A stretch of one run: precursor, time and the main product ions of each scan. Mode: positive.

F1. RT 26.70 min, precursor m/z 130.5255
Strong, above 30% of base peak	77.0385, 84.0435, 72.9382, 56.0523, 51.0254, 103.0501
Medium, 10-30%	71.9294, 60.9876, 55.9375, 56.9666, 89.9361, 50.0169, 75.0268
Weak, below 10%	103.0587, 56.9373, 128.0472, 70.9413, 60.9918, 61.0354, 102.0436

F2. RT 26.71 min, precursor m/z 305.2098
Strong, above 30% of base peak	305.2142, 143.8569, 107.0864, 159.1201
Medium, 10-30%	263.8598, 135.0553, 231.1774, 127.8620, 217.8533, 199.0759, 175.1078, 159.8562, 91.0564
Weak, below 10%	72.9439, 79.0516

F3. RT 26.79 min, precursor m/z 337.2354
Strong, above 30% of base peak	337.2384, 156.9902
Weak, below 10%	217.0017

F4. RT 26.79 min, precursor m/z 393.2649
Strong, above 30% of base peak	149.0188, 150.0311, 311.1631
Medium, 10-30%	151.0297
Weak, below 10%	167.0329

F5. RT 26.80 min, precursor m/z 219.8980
Strong, above 30% of base peak	202.1316, 128.0611, 205.1597, 201.1258, 91.0560, 127.8840, 77.0399, 56.9684
Medium, 10-30%	84.9636, 81.0314, 145.1039, 131.0784, 129.0762, 115.0604, 159.0802, 203.1468, 85.0850, 72.0853, 134.1091, 121.0643, 51.0222
Weak, below 10%	105.0688, 84.9601, 74.9328, 57.0764, 56.9443, 161.0890, 55.9342, 118.9471, 55.0545

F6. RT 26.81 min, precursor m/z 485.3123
Strong, above 30% of base peak	256.2646, 323.2573, 305.2540
Medium, 10-30%	305.0161

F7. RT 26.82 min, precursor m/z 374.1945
Strong, above 30% of base peak	269.9923, 256.1668, 252.9654, 268.9993, 358.0706, 268.0088, 200.1034, 253.9561, 73.0477
Medium, 10-30%	283.0623, 270.0029, 251.9648, 180.9598, 342.0318, 74.0485, 251.9839, 250.9829, 249.9973, 198.8769, 284.0419, 268.9781, 256.1842, 134.0061, 128.0587
Weak, below 10%	332.9836, 282.0494, 267.9937, 253.9734, 98.9862, 149.0659, 115.0372, 75.0440, 266.0191, 224.9226, 192.0006

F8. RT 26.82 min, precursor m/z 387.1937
Strong, above 30% of base peak	331.1317, 175.0151
Medium, 10-30%	387.1956, 275.0702
Weak, below 10%	231.0758, 227.0490, 83.0506, 71.0502

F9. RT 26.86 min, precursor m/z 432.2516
Strong, above 30% of base peak	331.1302, 387.1942, 175.0148
Weak, below 10%	231.0738, 275.0649, 432.2573, 71.0523

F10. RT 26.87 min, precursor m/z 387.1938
Strong, above 30% of base peak	331.1306, 175.0158
Medium, 10-30%	275.0705, 387.1965, 231.0743
Weak, below 10%	227.0461, 181.0250, 147.1178, 83.0508, 157.0001, 77.0413

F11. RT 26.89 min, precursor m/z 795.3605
Strong, above 30% of base peak	409.1754
Medium, 10-30%	795.3720

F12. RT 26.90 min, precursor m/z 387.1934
Strong, above 30% of base peak	331.1317, 175.0149
Medium, 10-30%	275.0713, 387.1975
Weak, below 10%	231.0766, 83.0507, 157.0098, 77.0400, 71.0505, 55.0597, 181.0322

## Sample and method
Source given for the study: vinegar
MS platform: Agilent 5977B,  TripleTOF5600
Material: commercial vinegar
Title: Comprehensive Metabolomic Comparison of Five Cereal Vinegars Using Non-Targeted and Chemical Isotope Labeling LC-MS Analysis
